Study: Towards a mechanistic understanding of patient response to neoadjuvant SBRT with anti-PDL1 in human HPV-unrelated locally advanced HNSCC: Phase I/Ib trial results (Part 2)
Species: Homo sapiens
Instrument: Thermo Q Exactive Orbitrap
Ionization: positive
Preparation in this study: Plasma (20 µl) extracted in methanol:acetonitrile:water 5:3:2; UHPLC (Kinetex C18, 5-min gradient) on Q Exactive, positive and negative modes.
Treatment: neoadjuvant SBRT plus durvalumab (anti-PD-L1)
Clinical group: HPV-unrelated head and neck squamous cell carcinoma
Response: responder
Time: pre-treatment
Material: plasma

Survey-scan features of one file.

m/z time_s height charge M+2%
364.916 40 5.6e5 - -
132.077 40 4.9e7 1 -
80.049 40 3.1e6 1 -
146.117 40 2.9e6 - -
74.096 40 1.9e6 - -
126.895 40 1.9e6 - -
323.011 40 5.1e5 - -
133.074 40 4.5e5 - -
121.072 41 1.4e6 - -
116.070 41 4.8e7 1 -
236.998 41 4.5e7 - -
429.024 41 3.1e7 1 3
643.033 41 7.3e6 1 6
160.133 41 3.4e6 1 -
70.065 41 2.4e6 - -
104.070 41 2.4e6 - -
252.972 41 2.1e6 - -
154.969 41 1.6e6 - -
857.042 41 1.6e6 1 -
835.060 41 1.4e6 1 -
879.024 41 9.9e5 1 -
102.066 41 8.7e5 - -
144.102 41 8.6e5 - -
253.109 41 6.4e5 - -
251.111 41 6.0e5 - -
666.018 41 5.9e5 - -
122.027 41 5.7e5 - -
132.987 41 4.7e5 - -
276.118 41 4.4e5 - -
79.042 41 4.3e5 - -
215.016 41 7.3e8 1 1
86.096 41 3.2e8 1 -
118.086 41 8.4e7 1 12
132.102 41 8.1e7 1 -
210.061 41 6.0e7 1 1
204.123 41 4.4e7 1 1
407.042 41 4.4e7 1 4
182.081 41 2.2e7 1 -
72.081 41 2.1e7 1 -
166.086 41 1.9e7 1 -
129.018 41 1.7e7 1 -
193.034 41 1.3e7 1 2
147.029 41 1.1e7 1 -
175.024 41 1.0e7 1 -
230.990 41 8.1e6 1 7
169.035 41 7.7e6 1 -
150.058 41 7.5e6 1 4
139.002 41 6.9e6 - -
136.076 41 6.1e6 1 -
165.054 41 4.6e6 1 -
192.159 41 3.5e6 1 -
144.982 41 3.1e6 - -
130.086 41 2.8e6 1 -
157.013 41 2.7e6 - -
310.112 41 2.6e6 - -
137.046 41 2.4e6 - -
229.154 41 2.3e6 - -
350.084 41 2.2e6 1 -
621.052 41 1.9e6 1 -
133.032 41 1.8e6 - -
405.026 41 1.6e6 1 -
123.044 41 1.5e6 - -
102.128 41 1.5e6 - -
152.070 41 1.4e6 - -
218.138 41 1.2e6 - -
76.039 41 9.7e5 - -
444.999 41 9.5e5 - -
87.093 41 8.9e5 - -
232.154 41 8.9e5 - -
172.133 41 8.7e5 - -
247.129 41 8.1e5 - -
244.153 41 7.4e5 - -
119.049 41 7.4e5 - -
186.112 41 7.2e5 - -
153.066 41 7.1e5 - -
345.129 41 6.4e5 - -
84.044 41 6.2e5 - -
163.053 41 6.2e5 - -
148.097 41 6.0e5 - -
241.031 41 5.7e5 - -
119.016 41 5.6e5 - -
104.053 41 5.6e5 - -
159.028 41 5.5e5 - -
158.117 41 4.9e5 - -
699.865 42 2.5e7 1 2
188.070 42 4.6e6 1 -
205.097 42 4.2e6 1 -
745.871 42 3.1e6 1 -
256.042 42 2.9e6 1 -
795.850 42 1.1e6 1 -
409.018 42 8.5e5 - -
440.980 42 7.5e5 - -
229.031 42 6.9e5 - -
308.020 42 6.9e5 - -
615.034 42 6.7e5 - -
293.097 42 6.3e5 - -
212.007 42 6.1e5 - -
438.980 42 5.1e5 - -
731.855 42 4.4e6 1 -
441.978 42 1.1e6 - -
779.855 42 1.0e6 1 -
437.971 42 8.5e5 - -
290.978 42 5.6e5 - -
636.758 42 3.1e7 1 1
828.785 42 9.7e6 1 4
729.839 42 2.1e6 1 -
760.845 42 1.3e6 1 -
652.732 42 1.2e6 1 -
745.844 42 9.0e5 - -
247.144 42 4.6e5 - -
850.767 43 3.1e6 1 4
111.020 43 6.8e5 - -
212.143 43 6.0e5 - -
185.115 43 4.3e5 - -
102.034 43 4.8e5 - -
872.748 43 4.3e5 - -
84.081 43 1.5e7 - -
203.052 43 5.1e6 1 -
658.739 43 1.9e6 1 -
258.980 43 1.8e6 1 -
80.948 43 1.6e6 - -
244.079 43 4.4e5 - -
83.060 44 1.5e7 - -
674.808 44 1.4e6 1 -
98.984 44 1.3e6 - -
170.096 44 9.1e5 - -
631.802 45 8.2e7 1 1
614.776 45 2.0e7 1 1
360.967 45 1.2e7 1 1
646.802 45 8.8e6 1 2
674.834 45 1.7e6 1 3
318.956 45 5.0e5 1 -
233.055 45 1.7e6 1 -
85.084 46 8.7e5 - -
84.064 46 8.1e5 - -
146.027 46 8.0e5 - -
429.024 48 3.0e6 1 4
182.081 48 7.2e5 - -
150.058 48 6.7e5 - -
659.834 48 7.6e6 1 2
88.076 49 8.8e5 - -
76.076 49 5.3e5 - -
182.029 49 8.3e5 1 7
204.123 52 1.2e6 1 -
169.035 52 6.6e5 - -
407.042 52 3.1e6 1 3
150.058 52 1.3e6 1 -
137.046 52 5.2e5 - -
210.061 53 6.6e7 1 1
193.034 53 1.4e7 1 1
129.018 53 9.9e6 1 1
175.024 53 9.8e6 1 1
147.029 53 8.6e6 1 1
139.002 53 5.7e6 1 1
437.972 53 3.1e6 1 5
157.013 53 2.2e6 1 -
441.978 53 2.2e6 - -
440.980 53 1.7e6 - -
111.008 53 1.4e6 1 -
293.097 53 1.3e6 1 -
428.977 53 1.2e6 1 6
409.018 53 1.1e6 1 5
136.076 53 9.5e5 1 -
442.975 53 6.7e5 1 11
402.087 53 6.3e5 - -
505.906 53 5.8e5 - -
182.081 53 2.9e6 1 -
165.055 53 6.4e5 1 -
795.850 53 4.4e5 1 -
287.979 54 5.5e5 1 -
290.978 54 9.1e5 1 -
745.871 55 1.2e6 1 -
289.980 55 6.4e5 - -
168.013 55 4.9e5 - -
242.982 56 1.4e6 1 -
125.107 58 1.4e6 1 -
153.998 59 5.3e5 - -
132.102 61 7.6e6 1 -
102.091 61 1.8e6 - -
80.049 65 3.3e6 - -
99.512 65 8.3e5 - -
82.065 67 1.1e6 - -
143.040 67 8.1e5 - -
224.076 71 5.9e5 1 9
252.070 71 5.2e5 - -
85.076 73 5.2e5 - -
175.954 73 4.6e5 - -
139.982 80 2.2e6 - -
113.964 80 8.3e5 - -
182.985 81 1.0e6 - -
98.512 81 8.5e5 - -
158.961 83 6.2e5 - -
158.003 83 4.3e5 - -
100.076 88 4.7e5 1 -
102.091 92 1.4e6 - -
166.086 92 3.4e6 1 -
120.081 92 1.8e6 1 -
631.802 95 3.3e7 1 1
360.967 95 2.4e6 1 -
636.758 95 1.3e6 - -
505.906 95 1.2e6 - -
614.776 96 3.1e6 1 2
69.070 100 5.6e5 - -
87.080 100 3.1e6 1 -
105.091 100 1.2e6 1 -
86.096 100 1.1e6 - -
194.117 101 5.8e5 - -
149.023 101 5.6e5 - -
102.128 102 1.3e6 1 -
103.955 103 2.3e6 - -
121.966 103 2.1e6 - -
247.128 103 1.3e6 - -
232.154 103 1.1e6 1 -
105.953 103 9.5e5 - -
123.964 103 8.7e5 - -
232.027 103 7.1e5 - -
153.138 103 5.2e5 1 -
144.982 104 5.6e7 1 45
185.128 104 3.9e6 1 -
185.983 104 1.8e6 - -
100.011 104 1.6e6 - -
140.986 104 1.3e6 1 -
184.985 104 1.0e6 - -
117.091 104 8.2e5 - -
280.129 104 8.1e5 - -
126.091 104 4.6e5 - -
188.070 104 4.0e7 1 -
205.097 104 3.3e7 1 -
146.060 104 1.8e6 1 -
157.083 104 1.6e6 1 -
733.330 104 1.5e6 2 -
135.101 104 1.3e6 1 -
159.092 104 1.1e6 1 -
163.133 104 9.3e5 1 -
144.081 104 8.6e5 - -
239.148 104 8.1e5 - -
818.866 104 7.2e5 - -
227.079 104 6.5e5 - -
132.081 104 6.5e5 - -
743.341 104 5.5e5 - -
118.065 104 5.3e5 - -
744.009 104 5.2e5 - -
279.159 104 5.1e5 - -
181.072 104 5.7e6 1 -
245.009 104 9.3e5 - -
209.138 104 8.1e5 - -
129.054 104 7.5e5 - -
101.060 104 7.2e5 - -
244.011 104 6.7e5 - -
500.270 104 6.2e5 - -
111.044 104 5.7e5 - -
300.201 104 5.4e5 - -
169.047 104 5.0e5 - -
808.832 104 4.8e5 - -
261.144 104 4.4e5 - -
152.071 105 8.6e6 1 -
344.227 105 5.6e5 - -
285.037 105 4.4e5 - -
247.144 105 1.9e7 1 -
246.170 105 1.6e6 - -
253.164 105 7.7e5 - -
388.253 105 6.9e5 - -
80.049 105 4.8e6 1 -
79.042 105 6.3e5 - -
761.382 106 8.5e5 - -
82.065 106 2.1e6 - -
313.154 106 7.0e5 - -
223.154 106 5.8e5 - -
84.081 106 5.1e7 1 -
195.087 106 5.5e6 1 -
129.102 106 3.5e6 - -
265.118 106 2.3e6 1 -
267.180 106 7.5e5 - -
187.096 107 1.5e8 1 1
431.188 107 1.2e6 1 -
466.123 107 1.1e6 - -
169.086 107 7.8e5 - -
463.125 107 5.1e5 - -
227.089 107 3.1e7 1 1
205.107 107 2.4e7 1 -
129.054 107 4.6e6 1 -
222.133 107 3.9e6 1 -
101.060 107 3.2e6 - -
111.044 107 3.1e6 - -
139.075 107 2.2e6 1 -
147.065 107 1.5e6 - -
465.125 107 1.3e6 - -
303.050 107 1.2e6 - -
83.049 107 9.3e5 - -
467.121 107 4.7e5 - -
286.201 108 2.1e6 1 -
218.211 108 1.4e6 - -
302.053 108 1.2e6 - -
180.065 108 5.4e5 - -
114.091 109 4.3e7 1 -
239.091 109 2.3e6 1 -
135.084 109 9.7e5 - -
310.201 109 8.6e5 1 -
155.118 109 7.1e5 - -
325.170 109 5.8e5 - -
288.216 109 1.2e6 - -
240.180 109 4.3e5 - -
186.221 110 4.8e5 - -
245.138 110 9.6e6 1 1
111.020 110 7.8e6 - -
285.130 110 5.9e6 1 -
111.519 110 5.1e6 1 -
308.206 110 4.2e6 1 -
139.988 110 3.2e6 1 36
263.148 110 3.1e6 1 -
112.018 110 3.0e6 - -
156.991 110 2.4e6 1 36
110.020 110 2.3e6 - -
154.990 110 2.0e6 - -
157.988 110 2.0e6 1 -
185.983 110 1.3e6 - -
131.533 110 1.3e6 - -
118.086 110 1.3e6 - -
280.175 110 1.2e6 1 -
184.985 110 1.2e6 - -
199.015 110 1.1e6 1 -
273.169 110 9.5e5 - -
181.014 110 8.9e5 - -
182.985 110 8.0e5 - -
398.326 110 5.5e5 - -
109.521 110 5.2e5 - -
216.981 110 5.2e5 - -
223.988 110 4.6e5 - -
90.507 110 4.5e5 - -
186.981 110 4.4e5 - -
215.983 110 4.2e5 - -
132.531 110 5.3e5 - -
128.107 111 8.1e6 1 -
213.196 111 1.7e6 1 -
246.242 111 1.2e6 1 -
177.091 111 9.8e5 1 -
314.232 111 9.3e5 1 -
278.196 111 1.6e6 1 -
105.091 111 1.4e6 - -
239.146 111 9.2e5 1 -
328.060 111 4.7e5 1 -
215.127 112 2.0e8 1 1
233.138 112 1.2e8 1 1
255.120 112 7.9e7 1 1
250.164 112 1.9e7 1 1
129.054 112 1.6e7 1 -
147.065 112 1.2e7 1 -
197.117 112 1.1e7 1 -
101.060 112 9.9e6 1 -
111.044 112 7.0e6 1 -
487.250 112 5.4e6 1 5
521.188 112 2.9e6 - -
256.154 112 2.4e6 1 -
83.049 112 2.3e6 1 -
522.187 112 2.1e6 - -
179.106 112 1.5e6 1 -
330.084 112 1.4e6 - -
523.183 112 1.2e6 1 -
519.188 112 1.1e6 1 -
271.094 112 1.0e6 1 -
331.081 112 9.4e5 - -
465.268 112 8.6e5 - -
524.370 112 8.1e5 1 -
69.070 112 7.9e5 - -
509.232 112 6.7e5 1 -
151.112 112 5.3e5 - -
332.079 112 4.7e5 - -
142.086 112 4.5e5 - -
328.084 112 4.4e5 - -
350.180 112 1.4e7 1 2
187.096 112 1.3e7 1 -
355.136 112 5.4e6 1 2
333.154 112 4.1e6 1 -
378.212 112 8.7e5 1 -
84.057 112 8.4e5 - -
153.091 112 6.9e5 1 -
316.248 113 1.6e6 1 -
114.073 113 7.2e5 - -
253.119 113 1.2e7 1 -
167.047 113 2.7e6 1 -
103.955 113 1.6e6 - -
298.177 113 1.3e6 1 -
275.101 113 9.3e5 1 -
98.984 113 5.9e5 - -
140.011 113 5.1e5 - -
518.321 114 1.7e6 1 -
229.143 114 1.0e6 1 -
297.146 114 6.0e5 - -
317.659 114 4.9e5 2 -
496.339 114 6.7e7 1 5
297.645 114 6.5e5 2 -
408.222 114 1.3e7 1 3
373.185 114 7.6e6 1 3
413.177 114 5.5e6 1 3
274.273 114 5.1e6 1 -
241.227 114 2.5e6 1 -
436.253 114 2.2e6 1 4
391.195 114 1.6e6 1 -
273.169 114 1.6e6 1 -
245.138 114 8.3e5 1 5
